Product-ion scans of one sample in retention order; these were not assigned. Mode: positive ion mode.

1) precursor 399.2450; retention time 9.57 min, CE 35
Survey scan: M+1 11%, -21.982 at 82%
Ion m/z	Rel. Int.
399.2463	999
231.2675	15
385.2771	12

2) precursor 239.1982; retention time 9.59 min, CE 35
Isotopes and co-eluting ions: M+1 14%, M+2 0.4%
Ion m/z	Rel. Int.
239.1990	999
119.0860	180
179.1865	89
89.1064	84
69.0702	77
226.8914	77
201.9595	76
205.0279	75
187.1091	73
54.9758	72
82.9231	69

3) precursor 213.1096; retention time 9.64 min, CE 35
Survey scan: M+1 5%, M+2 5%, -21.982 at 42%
Ion m/z	Rel. Int.
213.1104	999
84.9600	434
55.0545	267
83.0857	182
107.0858	171
105.0704	161
123.0048	141
57.0701	139
124.9804	132

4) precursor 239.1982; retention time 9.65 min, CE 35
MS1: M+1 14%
Ion m/z	Rel. Int.
239.1987	999
123.1174	199
179.1069	171
67.0544	147
230.2272	129
171.0639	102
51.0455	97
95.0862	96
65.8870	89
50.0268	88

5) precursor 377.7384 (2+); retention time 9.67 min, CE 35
Ion m/z	Rel. Int.
475.2148	999
457.2043	612
136.9318	283
154.9423	222
210.9687	215
476.2187	187
192.9581	171
321.2112	138
458.2089	106
172.9529	105
339.2227	91
197.9846	88
447.1843	82
228.9799	80
489.2298	77
401.1783	70
429.1731	63
303.1900	60
575.5086	49
128.3935	46
711.4339	45
160.9211	41
74.6489	37
424.8605	37
56.6792	37
79.1177	36
64.1169	34
86.9659	33

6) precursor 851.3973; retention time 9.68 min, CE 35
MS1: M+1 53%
Ion m/z	Rel. Int.
437.1954	999

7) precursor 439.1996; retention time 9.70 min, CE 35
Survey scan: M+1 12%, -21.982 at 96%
Ion m/z	Rel. Int.
439.2013	999
331.3661	8
304.1232	8
185.8377	8
137.8434	7
270.9434	7
86.9979	7
175.0467	6
178.2063	6
111.8692	6

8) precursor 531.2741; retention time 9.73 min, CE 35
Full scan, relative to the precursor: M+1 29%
Ion m/z	Rel. Int.
119.0861	999
149.9803	242
499.1660	238
59.0084	217
421.4766	202
142.9493	201
149.9998	191
368.1891	189
347.6578	170
63.8829	168
103.8755	156

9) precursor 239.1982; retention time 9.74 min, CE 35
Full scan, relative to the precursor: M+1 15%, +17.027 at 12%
Ion m/z	Rel. Int.
239.1990	999
193.1597	196
93.0702	167
119.0859	112
222.1944	109
69.0702	107
194.1493	104
152.1793	92
103.9404	88

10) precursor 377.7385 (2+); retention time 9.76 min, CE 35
Ion m/z	Rel. Int.
475.2150	999
457.2044	533
136.9317	268
210.9687	251
476.2183	227
154.9425	174
458.2076	117
192.9579	109
321.2115	103
172.9528	96
447.1852	90
401.1786	78
489.2307	77
429.1743	77
228.9789	70
197.9844	65
711.4292	56
339.2216	50
179.9739	42
457.1693	39
319.1958	30
293.1797	26
215.9951	25
575.5046	23
670.1497	23
142.0800	22
397.4486	21
164.0414	21

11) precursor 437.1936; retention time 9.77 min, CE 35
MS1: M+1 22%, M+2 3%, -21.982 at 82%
Ion m/z	Rel. Int.
437.1952	999
303.1213	23

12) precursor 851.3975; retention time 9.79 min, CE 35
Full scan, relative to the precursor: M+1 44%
Ion m/z	Rel. Int.
437.1953	999

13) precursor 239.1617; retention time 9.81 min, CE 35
Ion m/z	Rel. Int.
239.1629	999
119.0861	221
67.0545	155
95.9282	136
69.0702	135
57.0702	120

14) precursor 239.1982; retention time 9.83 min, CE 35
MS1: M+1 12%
Ion m/z	Rel. Int.
239.1988	999
193.1600	97
53.9992	95
57.0701	88
200.2471	84
133.1085	82
144.0137	76
140.0414	73

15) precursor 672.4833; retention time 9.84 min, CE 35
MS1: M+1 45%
Ion m/z	Rel. Int.
258.2802	999
240.2696	26
62.0604	22

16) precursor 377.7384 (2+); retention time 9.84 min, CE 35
Ion m/z	Rel. Int.
475.2152	999
457.2043	613
210.9688	269
136.9317	262
476.2188	252
154.9423	240
321.2114	159
192.9578	142
458.2078	121
489.2315	79
172.9524	76
197.9844	76
228.9790	65
339.2220	64
429.1725	63
447.1828	62
401.1779	57
179.9739	47
711.4288	39
617.1857	28
224.9855	23
319.1965	23
147.5269	21
628.0895	21
115.6975	21
161.9630	21

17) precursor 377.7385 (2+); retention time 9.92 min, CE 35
Ion m/z	Rel. Int.
475.2149	999
457.2043	519
136.9316	300
476.2176	219
210.9688	204
154.9422	198
321.2109	138
458.2081	124
192.9579	120
172.9528	89
489.2296	85
429.1705	83
447.1837	83
228.9792	72
197.9845	70
339.2223	60
401.1778	57
179.9737	44
319.1933	37
457.1696	34
81.0702	26
161.9627	24
311.1917	22
402.1812	21
173.5304	21
711.4231	21
293.1808	21
463.8277	21

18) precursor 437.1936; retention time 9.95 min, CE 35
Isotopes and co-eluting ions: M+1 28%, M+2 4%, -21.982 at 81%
Ion m/z	Rel. Int.
437.1952	999
303.1212	39

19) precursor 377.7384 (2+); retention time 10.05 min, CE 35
Ion m/z	Rel. Int.
475.2153	999
457.2044	576
136.9317	272
210.9688	211
154.9424	209
476.2185	193
321.2112	125
192.9580	124
458.2083	124
172.9531	106
447.1825	105
489.2307	81
429.1736	78
401.1778	73
339.2223	59
228.9788	58
197.9840	49
173.5369	49
179.9740	35
490.2341	32
322.2159	27
711.4344	26
712.4307	26
315.3372	24
109.1013	23
215.9942	22
377.7418	21
57.0701	21

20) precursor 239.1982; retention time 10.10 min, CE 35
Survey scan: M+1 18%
Ion m/z	Rel. Int.
239.1992	999
119.0858	235
69.0702	199
91.0546	198
95.0858	126
108.0669	114
192.8981	111
183.9491	109
67.0544	107

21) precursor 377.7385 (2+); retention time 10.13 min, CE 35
Ion m/z	Rel. Int.
475.2152	999
457.2043	457
136.9317	244
476.2192	234
154.9423	213
210.9687	213
192.9581	142
458.2077	101
321.2112	100
172.9529	90
197.9846	73
228.9793	71
339.2220	68
401.1778	68
489.2310	61
429.1714	60
447.1839	56
711.4289	45
173.5354	39
179.9735	29
490.2323	26
712.4365	25
319.1946	24
575.5025	24
120.5319	23
73.8529	22
58.6795	22
68.7347	21

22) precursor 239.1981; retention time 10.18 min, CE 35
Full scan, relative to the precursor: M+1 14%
Ion m/z	Rel. Int.
239.1985	999
95.0856	113
152.0726	106
204.9530	103
91.0545	102
175.9775	94
67.0547	93
107.0139	90
55.8922	87
92.9373	87

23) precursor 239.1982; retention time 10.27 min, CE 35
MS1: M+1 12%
Ion m/z	Rel. Int.
239.1989	999
95.0859	155
57.0702	145
106.9626	114
198.8728	108
100.9274	96

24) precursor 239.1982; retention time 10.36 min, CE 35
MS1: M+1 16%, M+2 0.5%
Ion m/z	Rel. Int.
239.1991	999
192.8664	92
111.8977	87
109.1010	81
196.9406	80
106.9064	78

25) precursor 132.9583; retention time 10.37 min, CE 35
Ion m/z	Rel. Int.
86.9932	999
105.0038	967
68.9825	592
119.0194	576
73.0651	210
101.0086	126
91.0241	87
59.0628	61
61.0374	57
54.0278	52

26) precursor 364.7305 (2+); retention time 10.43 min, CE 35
Ion m/z	Rel. Int.
449.1994	999
136.9316	539
154.9423	402
210.9685	354
685.4144	347
431.1882	279
192.9582	198
172.9528	178
450.2027	170
686.4160	170
447.1848	155
293.1794	92
429.1730	92
228.9794	81
393.1716	64
432.1915	62
463.2158	61
448.1874	46
311.1899	46
224.9847	44
174.9474	37
57.2033	36
375.1615	35
197.9845	35
179.5007	31
624.1244	30
144.5878	29
162.4845	28

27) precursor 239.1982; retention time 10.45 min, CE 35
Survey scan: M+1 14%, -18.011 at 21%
Ion m/z	Rel. Int.
239.1989	999
206.1435	138
109.1016	137
95.0859	129

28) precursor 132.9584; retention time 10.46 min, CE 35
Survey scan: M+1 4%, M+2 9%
Ion m/z	Rel. Int.
105.0038	999
86.9932	995
119.0195	669
68.9826	657
73.0651	192
101.0086	141
91.0243	130
73.0139	72
93.0080	59

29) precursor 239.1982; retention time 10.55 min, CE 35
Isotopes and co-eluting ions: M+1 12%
Ion m/z	Rel. Int.
239.1992	999
55.0545	112
95.8964	111
57.0701	110
220.1325	107
109.1100	100
81.0702	99
87.8837	97
109.1016	88
150.0557	85

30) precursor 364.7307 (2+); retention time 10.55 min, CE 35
Ion m/z	Rel. Int.
449.1994	999
136.9316	581
154.9422	441
685.4133	382
210.9688	299
431.1883	261
192.9579	191
172.9529	181
450.2046	173
686.4182	157
447.1838	144
228.9791	132
429.1736	104
293.1795	94
463.2154	84
448.1860	81
311.1906	81
375.1628	80
393.1730	48
57.0700	43
174.9478	41
432.1937	40
467.2111	38
313.2057	38
190.9625	36
430.1759	34
721.9932	32
95.0856	31

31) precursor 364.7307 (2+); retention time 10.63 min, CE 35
Ion m/z	Rel. Int.
449.1991	999
136.9317	657
154.9422	488
685.4127	469
210.9686	324
431.1884	312
447.1835	261
192.9584	250
172.9529	237
450.2029	213
228.9792	184
686.4182	153
448.1870	139
293.1800	101
430.1779	86
429.1723	72
311.1891	61
375.1624	60
85.1015	54
71.0858	52
105.0011	51
197.9850	49
224.9834	47
463.2147	47
81.0702	45
73.0288	45
393.1727	44
195.8621	42

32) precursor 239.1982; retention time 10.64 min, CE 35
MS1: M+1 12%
Ion m/z	Rel. Int.
239.1989	999
113.0602	193
137.0962	133
123.9277	119
167.1235	113
89.0601	106
52.8967	105
162.1170	105

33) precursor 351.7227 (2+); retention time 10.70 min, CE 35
Ion m/z	Rel. Int.
449.1994	999
136.9317	526
154.9425	520
659.3997	315
210.9688	310
431.1895	292
450.2039	267
192.9581	210
172.9527	207
74.0967	125
660.4014	111
228.9796	107
377.0851	89
593.1568	79
203.8830	75
477.4668	73
619.2222	72
70.2357	72
168.9577	72
94.8577	70
97.1736	70
98.3216	69
68.3494	68
64.2595	65
50.5220	65
67.2821	65
136.6797	65
50.8495	64

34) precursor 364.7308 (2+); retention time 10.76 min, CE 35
Ion m/z	Rel. Int.
449.1996	999
136.9317	754
210.9689	534
154.9423	499
447.1841	498
429.1740	361
685.4142	341
431.1904	315
448.1857	292
192.9581	291
172.9530	258
142.0268	233
430.1769	190
450.2029	184
228.9792	162
686.4204	154
293.1803	126
173.5467	100
69.0701	90
475.2159	81
457.2042	72
463.2167	68
197.9845	67
95.0859	63
78.9699	59
118.9212	58
295.1971	58
179.9739	55

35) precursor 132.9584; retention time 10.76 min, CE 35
Ion m/z	Rel. Int.
86.9931	999
105.0038	874
68.9826	634
119.0194	510
101.0087	200
73.0650	151
91.0244	102
123.0142	77
71.0810	71
87.0906	55
109.8893	54

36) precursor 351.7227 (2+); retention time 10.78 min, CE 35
Ion m/z	Rel. Int.
449.1991	999
154.9423	499
136.9317	478
210.9687	334
659.3977	283
192.9580	232
431.1886	224
172.9528	167
450.2024	165
228.9790	138
421.1679	110
660.4005	103
375.1625	90
197.9840	80
393.1718	75
463.2141	63
313.2069	61
375.8296	53
118.9210	48
74.0966	46
95.0857	46
570.8170	45
76.4638	44
281.2532	44
364.3665	42
203.0357	39
58.5277	38
235.2393	38

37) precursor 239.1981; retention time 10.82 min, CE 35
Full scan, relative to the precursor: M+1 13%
Ion m/z	Rel. Int.
239.1990	999
173.5494	335
188.9022	220
81.6995	178
50.6669	152
129.5173	150
60.3631	147
50.5096	139

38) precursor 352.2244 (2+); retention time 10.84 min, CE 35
Ion m/z	Rel. Int.
449.1992	999
136.9317	755
154.9423	510
210.9683	380
659.3976	327
431.1886	324
192.9579	224
450.2026	221
172.9528	184
228.9792	139
463.2141	98
393.1718	96
660.4028	92
421.1675	91
449.1656	82
179.9733	61
432.1922	61
661.4066	54
197.9848	54
375.1629	53
390.6945	52
131.3984	49
173.0205	48
100.3293	47
54.3073	44
182.4991	43
184.5478	43
108.5495	41

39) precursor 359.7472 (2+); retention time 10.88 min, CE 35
Ion m/z	Rel. Int.
182.0070	999
643.4212	755
156.9753	635
476.2638	518
200.0176	478
57.0702	404
95.0860	350
451.2314	335
238.0336	332
423.2012	332
644.4257	330
213.0016	318
71.0859	316
194.9913	313
367.1747	267
405.1921	223
477.2674	207
138.9648	205
385.1831	201
661.4317	188
81.0702	178
109.1016	175
349.1643	170
85.1015	170
523.4744	165
420.2379	161
173.5481	161
67.0545	150

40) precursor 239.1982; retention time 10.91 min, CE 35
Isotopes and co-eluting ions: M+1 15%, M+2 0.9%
Ion m/z	Rel. Int.
239.1989	999
67.0544	182
121.9431	145

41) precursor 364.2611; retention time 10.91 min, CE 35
Ion m/z	Rel. Int.
136.9318	999
154.9421	781
210.9686	420
172.9523	319
192.9576	188
228.9794	157
82.0634	86
143.9868	83
80.0574	82

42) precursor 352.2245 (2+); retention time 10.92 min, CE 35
Ion m/z	Rel. Int.
449.1994	999
136.9317	552
154.9422	452
659.3992	390
210.9687	340
431.1897	322
172.9527	224
450.2011	209
192.9581	192
228.9792	162
421.1676	124
660.4028	122
432.1919	85
375.1625	78
463.2156	74
197.9845	61
393.1723	59
74.0967	59
449.2346	57
161.9634	48
179.9739	46
61.5738	45
150.9406	45
313.2068	44
72.4341	44
454.3580	44
317.9293	43
81.8340	43

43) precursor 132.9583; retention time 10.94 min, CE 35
Ion m/z	Rel. Int.
86.9932	999
105.0038	915
68.9826	710
119.0195	457
73.0650	223
101.0087	167
50.9727	62

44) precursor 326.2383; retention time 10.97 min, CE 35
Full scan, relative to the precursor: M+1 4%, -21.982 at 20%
Ion m/z	Rel. Int.
326.2397	999
98.9847	169
189.0489	79
277.3180	73
166.0558	72
103.9152	72
171.9281	63

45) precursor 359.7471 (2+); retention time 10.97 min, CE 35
Ion m/z	Rel. Int.
182.0069	999
643.4206	581
156.9753	558
476.2639	533
200.0175	436
57.0703	424
71.0860	343
238.0332	341
644.4254	322
194.9911	308
423.2004	296
95.0860	292
451.2325	289
213.0016	264
405.1897	249
661.4305	220
85.1016	214
349.1637	211
81.0702	193
420.2375	177
523.4753	169
367.1747	157
67.0544	147
385.1853	143
138.9646	140
69.0702	121
109.1016	117
477.2667	111

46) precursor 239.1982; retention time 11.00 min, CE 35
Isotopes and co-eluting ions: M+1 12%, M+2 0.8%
Ion m/z	Rel. Int.
239.1993	999
90.0666	148
89.0599	138
112.1511	122
110.9711	117

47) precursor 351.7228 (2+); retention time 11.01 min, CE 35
Ion m/z	Rel. Int.
449.1994	999
136.9317	723
154.9423	503
210.9687	435
659.3984	282
172.9525	229
192.9583	221
431.1882	217
450.2032	171
660.4016	161
228.9792	131
421.1691	128
393.1743	101
463.2151	94
197.9849	92
168.9580	68
313.2068	62
179.9737	60
150.2716	58
422.1717	58
118.9207	55
447.1841	52
144.2341	48
91.1021	46
221.7373	45
253.9464	44
172.6404	44
95.0859	44

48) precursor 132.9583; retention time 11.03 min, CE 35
Ion m/z	Rel. Int.
105.0038	999
86.9932	964
68.9825	680
119.0194	551
73.0651	193
101.0090	152
78.9050	61
126.9894	60
84.9945	55

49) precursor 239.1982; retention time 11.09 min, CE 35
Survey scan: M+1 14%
Ion m/z	Rel. Int.
239.1992	999
150.0004	227
119.0861	162
164.0365	154
57.0702	143
149.9822	137
68.9629	135
150.0092	130
77.9032	128

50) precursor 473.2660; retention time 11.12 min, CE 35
Ion m/z	Rel. Int.
62.0602	999
360.3267	735
449.2007	693
136.9314	670
150.0089	486
308.9453	477
154.9423	459
149.9998	444
136.0623	391
450.1978	381
149.9605	381
358.8928	378
247.0390	365
77.0654	357
123.0241	353
198.8767	348
337.0219	321
386.1442	320
76.9173	317
290.9345	315
196.2023	315
254.0397	312
61.9740	307
149.9790	283

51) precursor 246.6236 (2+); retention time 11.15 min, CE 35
Ion m/z	Rel. Int.
149.9820	999
150.0031	948
229.1963	943
163.1120	803
199.3029	794
191.1439	776
101.8001	770
116.9236	758
204.2307	755
148.8203	720
52.3106	684
103.8303	681
155.8434	674
195.8712	664
149.9717	663
318.9850	653
179.4191	647
114.7900	640
54.7657	622
128.7853	610
151.6051	592

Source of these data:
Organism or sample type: Vibrio cholerae
Acquired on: Thermo Fusion Orbitrap
Method: rp pos
Material: bacterial cells
Strain: N16961 background
Sample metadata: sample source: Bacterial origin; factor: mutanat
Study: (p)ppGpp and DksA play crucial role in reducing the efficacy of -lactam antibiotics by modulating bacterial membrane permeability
